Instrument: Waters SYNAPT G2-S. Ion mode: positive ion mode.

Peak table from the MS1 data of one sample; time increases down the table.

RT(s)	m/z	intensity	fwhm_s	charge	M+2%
872	954.565	2.5e3	19	-	-
872	699.388	2.2e3	13	-	-
875	841.264	1.1e4	19	1	-
875	794.694	1.1e4	19	-	-
875	841.616	9.6e3	15	-	-
875	794.584	7.0e3	21	3	-
875	752.974	6.9e3	15	-	-
875	752.026	6.1e3	15	-	-
875	841.676	6.1e3	17	-	-
875	752.921	5.8e3	21	-	-
875	793.750	5.3e3	17	-	-
875	751.973	5.2e3	15	-	-
875	793.640	4.7e3	13	-	-
875	841.790	4.0e3	11	-	-
875	840.558	3.9e3	19	-	-
875	751.920	3.8e3	13	-	-
875	892.905	3.5e3	15	-	-
875	1192.046	3.0e3	17	-	-
875	955.031	3.0e3	17	-	-
875	841.089	2.6e3	15	-	-
875	843.147	2.6e3	15	-	-
875	895.654	2.5e3	15	-	-
875	793.468	2.1e3	15	3	-
875	969.716	1.8e3	21	-	-
877	893.968	1.9e4	19	-	-
877	893.780	1.5e4	17	-	-
877	893.844	1.4e4	19	-	-
877	841.382	1.3e4	19	-	-
877	841.500	1.3e4	19	-	-
877	794.750	1.2e4	13	-	-
877	841.558	1.1e4	19	-	-
877	841.323	1.0e4	17	-	-
877	841.208	9.9e3	17	-	-
877	794.638	9.0e3	17	-	-
877	794.807	8.1e3	17	-	-
877	753.027	7.4e3	17	-	-
877	794.530	6.7e3	19	3	-
877	793.860	5.9e3	15	-	-
877	752.815	5.9e3	17	-	-
877	753.083	5.2e3	19	-	-
877	793.916	5.2e3	15	2	-
877	893.596	5.0e3	15	1	-
877	752.868	4.9e3	11	-	-
877	793.688	4.5e3	22	-	-
877	840.268	4.3e3	21	-	-
877	841.737	4.3e3	15	-	-
877	840.499	4.0e3	19	-	-
877	893.033	3.5e3	15	2	-
877	895.467	3.4e3	19	-	-
877	895.714	3.4e3	13	-	-
877	752.182	3.3e3	15	-	-
877	753.135	3.2e3	14	-	-
877	621.329	2.6e3	11	-	-
877	752.134	2.6e3	11	-	-
877	955.629	1.8e3	25	-	-
879	841.148	5.1e3	21	-	-
879	752.076	4.2e3	20	-	-
879	794.470	3.3e3	21	2	-
879	840.146	2.8e3	15	-	-
890	794.756	2.4e3	18	-	-
